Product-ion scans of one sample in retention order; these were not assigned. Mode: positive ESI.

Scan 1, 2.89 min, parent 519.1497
119.0509|169
130.0989|159
131.0814|139
137.0654|139
163.0761|125
166.0965|152
177.0859|169
179.0857|169
181.0538|278
185.1660|149
198.0791|169
219.0948|146
231.1481|129
237.0951|142
247.1339|173
267.0837|156
279.1072|152
302.0977|135
306.1861|180
315.0139|142
357.2258|169
358.1292|149
361.8712|146
363.2126|142
364.0323|139
391.2152|166
408.1233|224
408.2118|190
432.1206|203
432.2301|129
454.2631|139
468.9112|135
491.2618|196
514.6926|146
517.6315|183
519.1429|999

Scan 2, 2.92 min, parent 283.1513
95.0819|315
97.0677|430
98.0052|368
123.0407|657
135.1131|359
152.0366|403
153.0640|377
165.0697|482
177.1628|333
180.0752|289
181.0514|315
201.0058|403
201.1892|324
203.0084|464
208.0985|438
209.1103|421
213.0396|368
219.0124|438
222.1514|412
225.1141|999
240.2652|307
243.2295|315
249.1184|359
249.1530|377
251.1267|430
256.0832|421
259.1496|447
265.0813|386
265.1428|333
265.2530|403
266.2101|324
267.1168|508
267.1736|386
268.2010|359
281.1325|447
281.2660|315

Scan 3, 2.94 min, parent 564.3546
147.0694|459
177.1231|500
179.1285|449
204.0390|398
219.1008|408
221.0997|367
221.1232|520
246.2027|550
267.1624|428
302.0495|408
307.1518|367
323.1442|744
333.1589|398
335.1961|449
367.2673|418
413.2173|398
413.2537|387
414.0997|398
422.1244|428
433.1578|408
471.7559|428
487.6739|438
494.9479|479
509.2444|398
510.1429|377
523.4984|449
526.5034|550
547.3310|601
548.3329|632
553.6733|438
561.1613|928
561.2309|418
562.1419|438
562.1838|377
564.3475|999

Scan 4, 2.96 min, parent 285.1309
104.0171|75
107.0859|240
115.0357|259
120.1130|52
123.0800|240
123.0954|254
127.0705|217
131.0883|165
139.0719|203
140.1018|189
163.0737|207
167.0547|146
169.0464|165
194.0638|137
194.8408|189
199.0945|193
207.1351|151
223.0838|193
227.1627|108
229.9623|24
231.0546|264
244.9427|174
245.8624|75
248.1269|160
251.1360|273
263.7577|240
265.1299|160
267.1562|193
268.2890|264
269.1078|137
270.1372|127
283.0880|231
283.1462|415
285.1279|999

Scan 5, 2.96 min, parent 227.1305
79.9470|158
103.0512|192
107.0840|254
107.1087|181
109.1013|271
123.0822|277
128.9710|34
133.1057|209
144.9892|260
147.9638|248
149.0552|243
149.0965|192
151.1127|282
154.9832|198
169.1183|277
170.1271|192
171.1175|152
173.1311|248
186.9551|282
191.1380|469
191.1582|271
192.1417|248
195.1298|237
209.0643|248
209.1527|999
210.1580|406
211.0979|243
225.1056|429

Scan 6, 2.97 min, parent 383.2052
107.0469|260
121.0659|223
122.1060|213
149.1183|80
153.0838|191
158.8798|266
160.0937|191
167.0701|276
193.0587|207
193.0863|239
209.1132|244
213.0948|106
222.9946|276
223.0452|292
242.0453|165
251.1644|218
256.1246|144
258.0839|287
276.2157|165
277.0797|186
285.1679|250
300.1501|239
321.0729|213
323.1477|207
325.2332|207
335.3711|85
339.1648|175
347.1758|170
349.0621|181
349.1737|181
361.7087|234
363.2622|165
367.1872|149
376.1380|133
381.1898|430
383.2034|999

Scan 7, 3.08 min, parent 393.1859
117.9547|272
123.0424|187
141.1165|207
149.0235|192
153.0148|166
155.0649|217
175.0789|293
180.0725|182
199.1141|187
209.0268|227
213.0337|222
226.0751|177
235.0770|207
242.1350|232
243.0370|237
244.1241|151
264.1424|202
275.0163|207
279.0774|232
307.0575|182
311.1660|172
312.9969|212
315.2119|187
317.1122|217
327.0985|227
331.0951|182
338.1612|151
347.6505|222
353.1902|166
357.0530|172
358.2385|257
359.1092|161
391.1209|177
391.2114|156
391.2626|267
393.1889|999

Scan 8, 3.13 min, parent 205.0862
102.0475|362
103.0491|392
104.0272|460
106.9583|353
109.0618|421
112.0309|509
115.0527|313
129.0659|323
134.0257|401
145.0658|401
155.0586|431
160.0609|519
162.9872|460
170.9066|500
171.1027|999
173.0625|411
176.0467|441
185.0416|382
189.1151|774
190.0590|294
203.1104|343
205.0864|401

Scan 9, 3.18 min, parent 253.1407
93.0688|76
121.1032|155
149.0578|180
169.1035|130
169.8860|176
183.0278|109
188.0072|185
195.0494|164
195.0995|118
198.9741|34
202.0005|248
206.0883|210
208.0900|231
210.0470|113
211.0924|206
212.0911|185
215.2649|113
229.9701|151
233.1530|164
233.9772|201
235.0225|189
235.1415|172
251.1231|143
251.1686|222
253.1405|999

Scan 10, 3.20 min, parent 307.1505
101.0210|58
119.0837|72
128.8289|45
134.8867|67
137.0262|82
144.0993|61
155.0850|89
155.1048|79
155.1222|40
169.0570|75
182.0572|78
190.0923|47
198.1552|59
206.0851|51
207.1440|104
235.1294|62
242.1138|81
245.0708|56
246.1219|82
247.0938|50
249.1031|40
251.1237|62
254.1160|73
259.0924|54
261.0662|50
261.0887|96
262.0995|70
266.1780|47
268.0906|81
269.8302|75
272.0381|51
277.2391|42
290.1774|56
305.1312|137
305.2230|56
307.1511|999

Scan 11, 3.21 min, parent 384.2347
124.0801|437
133.0858|742
144.0754|398
146.0889|343
155.0651|492
156.1052|367
160.9234|414
166.0916|406
175.0397|367
177.1091|617
187.1132|383
188.1081|390
193.0948|343
194.1721|375
199.1243|578
221.1376|820
243.1555|453
244.1556|445
265.1632|336
269.1146|375
280.0161|343
287.1780|375
325.1833|437
336.1080|367
340.2141|437
348.1558|343
349.1703|492
357.1136|398
365.2148|351
369.2215|406
373.7168|390
381.2310|406
381.6585|484
382.2245|999
382.7246|437

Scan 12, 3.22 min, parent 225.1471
106.1122|205
109.0578|149
111.1124|201
113.9200|209
125.0285|209
125.0933|201
127.0505|154
127.0751|179
127.1066|115
127.9268|179
129.0616|141
134.0696|90
136.0773|149
137.0950|179
138.1162|158
146.1058|175
148.8076|43
149.0990|120
151.1204|154
156.0728|171
161.9398|188
168.1086|184
180.1449|43
181.1319|162
189.1249|120
191.1748|222
191.9075|107
193.1557|145
195.1884|218
197.1032|149
204.0477|222
207.1381|448
208.1372|171
209.1186|248
223.1317|149
225.1481|999

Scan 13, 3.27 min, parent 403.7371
122.0906|219
133.0842|729
133.1011|266
146.0936|207
155.0952|245
177.1088|207
181.1210|219
199.1210|219
209.0844|185
210.1197|388
221.0803|202
221.1392|202
230.9638|185
233.0706|198
240.9937|194
243.0806|211
243.1463|362
248.1080|232
249.0179|245
250.0994|185
254.1474|287
265.1599|291
280.0724|202
336.1223|261
340.2138|207
347.2240|215
362.2236|261
369.2187|194
373.2257|257
384.2285|194
393.2295|194
395.1102|240
395.2221|999
401.1188|367
402.1870|202
403.7357|611

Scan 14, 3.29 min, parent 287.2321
91.9795|107
114.9866|119
117.0702|134
119.9865|104
137.9711|39
151.0737|122
154.0752|131
159.1759|116
163.0534|110
171.1435|155
184.1688|999
185.1364|59
185.1725|247
192.0838|146
194.0970|178
199.1816|107
203.7832|149
208.1387|74
208.1990|158
209.0010|143
225.0738|250
225.1096|39
233.2104|119
240.1572|110
249.0650|146
251.1297|128
253.0920|131
269.1437|107
271.1456|170
276.0801|42
276.8412|51
278.9578|56
285.1208|95
285.2821|107
287.2292|95

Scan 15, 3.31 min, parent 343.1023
89.0373|326
105.0344|333
107.0510|362
119.8514|492
130.0513|362
137.0598|304
138.0552|319
139.0367|413
143.9295|340
151.0785|348
155.0698|333
163.0803|608
169.0954|405
181.0485|391
182.0506|405
192.0865|311
200.1236|304
209.1103|319
240.9319|369
242.9223|398
251.1992|333
267.0712|297
281.1325|384
295.1341|333
297.1373|384
309.2108|420
311.1828|528
311.3267|311
314.2022|304
323.1718|304
324.0999|420
325.0881|999
325.9980|326
327.1529|326
329.2147|391
341.1908|348

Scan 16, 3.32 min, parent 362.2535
122.0356|179
131.0495|239
137.0574|248
137.0958|188
138.0622|184
154.0677|201
164.0765|205
181.0422|205
182.1159|230
184.0521|196
204.0816|235
205.0978|196
213.1151|201
214.1419|209
233.1864|196
245.1463|166
245.2511|218
250.0866|196
251.1967|303
252.2030|299
257.0266|192
279.8060|184
282.2013|171
291.1235|205
305.1689|307
305.1926|213
305.2502|175
308.2173|615
309.1937|230
315.0922|188
316.1454|171
326.2280|999
327.1237|171
327.2316|367
352.6854|226
362.2505|175

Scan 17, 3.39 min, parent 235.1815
97.1010|500
98.9869|340
107.0139|359
119.0835|280
121.1184|400
130.9994|439
144.0393|529
156.0503|469
175.1416|500
176.9995|469
183.0410|569
192.0589|429
192.1775|310
207.1292|389
215.0894|370
219.0153|130
219.1007|549
229.0682|329
233.0785|999
233.1118|519
235.1811|329

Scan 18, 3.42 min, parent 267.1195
103.0734|250
128.0618|238
138.1324|256
155.1417|262
166.0940|286
178.0141|408
183.1029|250
186.1451|219
195.1019|201
199.0776|256
201.0424|372
205.1263|67
207.1031|225
223.0510|213
227.0426|475
232.0599|323
234.1595|317
241.0679|292
246.1027|213
249.1090|195
249.1404|177
251.1548|286
265.1383|999

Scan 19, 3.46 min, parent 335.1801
115.0357|228
123.0800|180
137.0563|219
143.0856|215
146.0936|228
167.0753|184
168.0671|241
192.1252|259
199.1199|267
209.9170|180
211.1384|228
211.9431|162
221.1382|197
229.1376|219
243.0558|223
244.1087|232
245.8344|162
249.1028|180
273.0727|215
273.1352|166
274.9571|193
276.1728|158
284.1774|219
291.1372|232
291.1916|219
302.0876|276
309.1746|206
312.7296|188
315.1485|237
317.1761|206
320.1759|210
322.1111|166
333.1125|228
333.1611|333
333.2170|215
335.1814|999

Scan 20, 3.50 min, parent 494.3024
103.0533|451
121.0703|411
155.0873|346
157.0863|339
159.0881|355
168.1084|363
177.1198|757
199.1199|902
216.1211|395
221.1396|742
243.1564|999
257.1130|508
265.1616|886
266.1680|435
267.1592|395
282.8504|443
287.1812|411
309.1899|798
310.2008|355
313.1239|339
327.2031|411
337.0937|339
352.1552|411
353.2278|363
355.0892|355
371.2139|387
393.2139|572
395.2647|419
413.0516|371
448.1383|411
460.2897|346
473.2745|346
477.2182|346
483.2978|346
490.9493|548
491.2426|620

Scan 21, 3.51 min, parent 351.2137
98.1058|122
109.0972|133
125.0974|125
127.9920|119
131.0883|108
151.0371|144
156.0777|133
167.1113|130
169.1939|142
177.1099|97
179.0646|125
181.0461|117
188.0534|144
200.1265|139
201.0429|103
207.2039|94
214.0780|114
218.1269|105
218.1769|97
235.0949|214
264.0553|103
271.1228|111
275.1254|114
277.1063|94
284.9764|108
289.1043|291
291.1508|119
292.1569|142
293.1359|105
316.2271|94
320.0038|150
344.8512|117
349.1750|155
349.1832|117
349.1895|147
351.2120|999

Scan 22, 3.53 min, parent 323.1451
89.9202|121
103.0492|81
110.9739|89
111.9994|64
125.0932|62
127.1468|62
142.0757|81
159.0780|85
160.1264|68
161.0293|68
163.9236|91
177.1284|81
202.1303|68
204.0959|76
205.9852|60
207.1379|59
212.0995|66
229.0186|76
235.1199|83
252.0767|91
263.1214|77
263.1567|85
263.2053|110
265.1326|70
266.9640|76
271.1784|51
277.1327|87
285.2771|106
294.0921|87
295.8352|62
307.1238|77
317.9741|121
321.1651|85
321.2295|64
323.1441|999

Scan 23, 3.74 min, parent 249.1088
105.0712|106
107.0901|88
111.1165|97
113.0771|11
126.0474|50
130.8287|102
139.0414|72
154.0480|84
169.0101|77
171.1149|111
174.8079|68
177.0701|29
191.0701|90
206.0623|115
208.0382|43
214.1012|120
216.0771|97
217.1228|133
230.0332|66
233.8764|27
235.9200|45
236.1371|84
249.1091|999

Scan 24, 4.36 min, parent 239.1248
87.0561|44
89.8637|30
109.1034|57
121.0090|35
135.0877|37
163.0738|60
164.9879|49
177.0781|54
177.9399|51
178.0142|47
179.0806|58
183.1165|54
185.1365|43
191.1142|37
192.0204|50
192.0783|68
200.7999|55
205.0837|72
205.1236|42
221.0258|60
221.1147|53
227.1927|35
227.8922|39
228.8456|17
229.1166|27
237.1844|60
239.1236|999

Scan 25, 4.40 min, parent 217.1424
107.0510|572
108.0975|355
113.9581|247
125.0995|367
128.9980|235
135.0833|313
155.1045|241
157.9254|301
160.1389|199
171.1382|259
173.0781|265
174.9841|283
177.0912|180
199.1319|999
200.1332|523
217.1410|740

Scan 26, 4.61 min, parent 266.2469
75.9831|299
121.0288|350
151.1205|649
159.1084|340
161.0977|381
163.0206|453
177.0069|536
189.0265|433
198.0936|556
200.1042|268
213.0894|319
248.2401|340
250.1911|484
259.1437|587
264.1267|360
266.2506|999

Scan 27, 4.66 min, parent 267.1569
120.0586|106
139.0744|259
160.0536|222
184.1117|190
203.0285|259
204.9927|143
207.0093|120
227.0159|199
234.2329|282
243.1336|65
265.1465|227
267.1586|999

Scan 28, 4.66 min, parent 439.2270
97.0247|613
121.9193|413
147.1179|493
149.0602|639
150.9736|573
164.9139|426
171.1854|373
177.1100|666
189.0099|706
199.1313|786
219.1069|519
265.0816|453
285.1077|400
301.1823|519
326.2680|519
329.1501|533
339.1212|546
341.0920|519
353.3104|573
358.9664|333
361.2096|493
363.2057|546
377.1387|626
377.1889|493
377.2856|253
381.2466|586
393.1313|573
396.7065|559
401.2621|426
406.1324|480
419.2878|373
436.2684|519
436.3201|519
437.2484|999
437.2877|733
439.2241|746

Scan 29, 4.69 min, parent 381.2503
133.0232|133
175.0344|168
177.0544|66
208.1017|230
222.0953|164
225.1039|159
239.0977|93
250.0966|168
252.9435|195
264.8904|221
267.8103|128
276.2061|190
277.8623|27
291.1476|168
291.1850|168
301.0165|164
323.2447|115
327.2753|119
335.2257|93
343.2530|146
344.0609|106
344.1865|133
362.2278|137
363.2853|190
365.2376|128
379.2187|447
379.2674|212
379.2945|128
381.2491|999

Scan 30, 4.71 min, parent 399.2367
137.1006|554
153.0937|437
160.9990|277
192.8266|546
195.1049|319
227.1328|378
228.1266|227
237.1414|327
241.1762|311
243.1024|260
243.9347|260
274.1295|193
290.9879|395
303.1020|344
308.2201|294
321.2011|260
336.1808|353
339.3006|227
342.0887|185
351.1774|327
353.1942|420
353.2728|285
354.1448|520
356.2452|462
363.2169|285
363.2510|311
374.2608|269
379.0037|369
379.1935|462
381.2697|243
383.2463|378
397.1504|252
397.1861|311
397.2535|227
397.3209|311
399.2337|999

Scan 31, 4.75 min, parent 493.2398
102.0658|103
109.0640|149
124.0757|146
133.0864|127
143.1048|115
145.0589|122
149.0942|108
174.1325|105
177.0465|91
177.1061|108
178.1179|120
209.1624|98
210.0671|137
221.1532|108
249.1564|98
257.1292|105
267.1757|151
269.0788|105
277.0833|103
293.1444|156
303.2651|120
305.2124|139
337.1195|127
362.1975|105
413.2744|103
415.2673|110
427.1856|158
437.3018|139
439.1766|103
456.3618|105
463.8493|139
474.2755|110
483.2413|103
491.2317|91
491.2911|101
493.2439|999

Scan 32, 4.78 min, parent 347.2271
155.1344|194
161.1354|318
181.0193|372
233.0798|294
236.1219|256
243.0341|256
245.0176|380
266.2556|418
282.9006|380
285.1881|217
287.2008|999
287.3026|194
287.8494|356
288.1982|558
292.1535|263
299.2545|302
302.0980|333
315.1980|410
318.1339|441
330.8129|217
339.6604|294
343.6658|209
343.9463|147
345.1690|318
345.2134|263

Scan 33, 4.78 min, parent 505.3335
102.0677|863
123.1198|490
136.9817|427
168.1084|936
177.1135|627
199.1227|472
208.1273|527
221.1332|463
223.1344|844
243.1524|999
290.2516|427
291.7658|599
293.9113|518
320.1747|509
322.8796|409
332.0266|445
340.6766|409
353.2132|554
369.1003|418
382.8879|400
383.2112|409
420.2050|427
441.2640|400
460.7680|536
461.2594|454
461.2936|454
471.3282|545
487.2961|581
501.9014|445
503.1995|418
503.2814|454
503.3385|636

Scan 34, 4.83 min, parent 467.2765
102.0696|539
107.8679|305
133.0299|262
133.0804|333
154.0504|269
166.0837|361
169.1006|255
177.0886|326
225.0528|298
227.1265|390
240.1571|333
245.1419|283
255.1762|305
265.1534|376
277.1557|298
280.7321|276
289.1302|290
293.2086|312
307.1725|361
311.1511|340
322.1859|404
355.2651|319
375.0269|326
387.1909|269
403.2052|262
404.8452|432
411.2376|369
433.2486|283
442.1294|262
449.1875|347
451.1678|290
453.1610|404
453.2530|744
453.3390|269
464.2192|319
465.2448|999

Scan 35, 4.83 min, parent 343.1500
87.9178|269
99.9336|171
129.0840|243
149.0866|233
170.1062|233
173.1304|207
183.0894|191
188.0751|186
222.0208|217
227.1265|228
234.0376|217
239.9690|109
240.2314|999
241.2314|357
247.2059|233
253.1362|176
282.2246|171
291.2049|119
295.0859|248
299.2679|223
306.3499|98
309.1953|181
309.2198|166
318.3608|310
341.1834|145
343.1529|150

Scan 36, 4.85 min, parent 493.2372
104.9998|240
123.0888|246
133.0827|208
133.1011|260
138.0950|266
177.0833|201
179.0698|195
189.1192|214
211.0631|227
218.0621|324
219.1184|208
227.1326|234
297.2162|188
303.1711|240
319.1533|266
327.0985|175
327.2605|350
355.2653|221
369.1154|260
381.2227|214
384.1621|188
406.0115|272
423.3109|370
432.2097|246
447.1822|331
452.2508|260
454.9635|383
457.3012|292
461.2766|227
479.1675|266
489.3452|318
491.2090|234
491.2586|292
491.2954|500
491.3446|480
493.2333|999

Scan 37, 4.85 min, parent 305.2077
96.9227|235
105.0528|188
122.0774|137
153.0837|209
161.1302|205
172.0873|171
179.0618|218
187.1483|188
201.1271|158
203.1445|34
204.1271|235
211.0573|149
226.0856|21
227.1806|175
243.1984|243
244.9865|162
245.0735|179
246.1152|128
247.1340|154
259.1518|171
264.2265|94
288.2477|218
289.0829|166
289.1811|162
303.1052|137
303.2646|188
305.2059|999

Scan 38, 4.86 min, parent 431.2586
79.1128|696
99.0463|589
107.0448|589
120.0519|839
125.0951|714
131.0905|571
161.1252|910
164.9393|821
176.1471|678
191.0260|714
205.0551|732
205.0864|607
209.0729|910
209.1189|857
213.1151|625
245.1233|732
263.1263|964
272.9312|767
279.6962|767
291.0997|785
304.1560|553
318.2118|589
319.1500|982
335.1742|874
365.2790|999
367.1756|571
369.1651|696
373.2678|678
374.2623|750
411.2776|625
413.2532|589
413.2900|874
414.3791|767
424.9257|571
429.1740|607
429.2601|696

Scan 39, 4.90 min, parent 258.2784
131.0997|212
146.1128|217
147.1008|236
208.0927|108
211.1036|207
217.9416|259
221.1529|118
225.1753|179
232.2115|179
234.1108|221
240.1356|236
255.2240|231
258.2775|999

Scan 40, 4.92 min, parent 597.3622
146.0311|177
177.0463|151
177.1098|183
181.0460|151
193.1112|157
199.1275|193
203.1020|180
213.1093|144
263.1278|164
264.1942|193
272.2445|177
277.1194|203
280.2723|177
287.1581|167
300.1397|177
322.2003|180
324.1896|174
342.6924|170
353.2155|213
369.7045|180
417.2845|187
428.1810|154
441.2512|193
441.9413|164
449.2847|154
463.7201|154
534.0604|147
556.0734|151
582.3186|180
589.8490|147
592.5249|249
594.3339|239
595.3408|639
595.4594|203
595.5856|216
597.3602|999

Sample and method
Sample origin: Homo sapiens
Mass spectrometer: maXis
Extract: ethanol-water (1:1)
Method: electrospray ionization (positive), C18 reverse phase, maXis Impact
Clinical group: healthy
Material: skin swab
Dataset: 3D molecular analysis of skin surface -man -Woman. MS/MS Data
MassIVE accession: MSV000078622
